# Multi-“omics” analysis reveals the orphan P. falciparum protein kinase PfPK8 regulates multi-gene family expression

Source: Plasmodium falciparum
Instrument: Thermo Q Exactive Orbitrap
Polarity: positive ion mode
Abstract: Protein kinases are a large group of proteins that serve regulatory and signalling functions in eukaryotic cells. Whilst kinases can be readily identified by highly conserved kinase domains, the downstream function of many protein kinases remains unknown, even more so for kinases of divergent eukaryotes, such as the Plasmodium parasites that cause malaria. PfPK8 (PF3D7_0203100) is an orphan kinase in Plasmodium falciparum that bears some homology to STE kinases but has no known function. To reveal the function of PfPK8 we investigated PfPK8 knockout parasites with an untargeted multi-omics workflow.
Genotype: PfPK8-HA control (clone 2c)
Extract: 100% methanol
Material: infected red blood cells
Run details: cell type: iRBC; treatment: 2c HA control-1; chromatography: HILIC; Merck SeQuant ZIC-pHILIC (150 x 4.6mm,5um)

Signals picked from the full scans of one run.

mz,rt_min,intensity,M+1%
158.154,12.54,2.0e5,-
129.055,12.54,1.6e5,-
244.174,12.54,1.3e5,-
333.079,12.55,2.3e5,-
201.016,12.55,1.9e5,-
136.062,12.57,1.2e5,-
554.057,12.59,3.1e5,-
452.360,12.59,1.4e5,-
391.053,12.60,1.5e5,-
496.204,12.60,1.4e5,-
318.130,12.62,4.1e5,-
555.056,12.62,2.0e5,-
194.085,12.62,1.3e5,-
552.059,12.63,3.7e5,-
1196.088,12.63,2.1e5,41
147.076,12.65,2.3e5,-
719.059,12.66,7.0e5,-
499.057,12.66,3.4e5,-
501.054,12.66,3.1e5,-
721.055,12.66,2.7e5,-
116.039,12.66,2.7e5,-
179.041,12.66,2.2e5,-
605.063,12.66,2.1e5,-
718.060,12.66,1.7e5,-
277.731,12.66,1.5e5,-
871.077,12.66,1.3e5,-
144.066,12.66,1.3e5,-
450.048,12.66,1.3e5,-
338.050,12.68,4.0e5,-
446.053,12.68,3.7e5,-
707.075,12.68,3.7e5,-
444.057,12.68,3.7e5,-
340.047,12.68,3.4e5,-
497.059,12.68,3.1e5,-
116.105,12.68,2.5e5,-
177.044,12.68,2.1e5,-
875.072,12.68,2.1e5,-
336.053,12.68,2.0e5,-
100.112,12.68,1.8e5,-
324.068,12.68,1.5e5,-
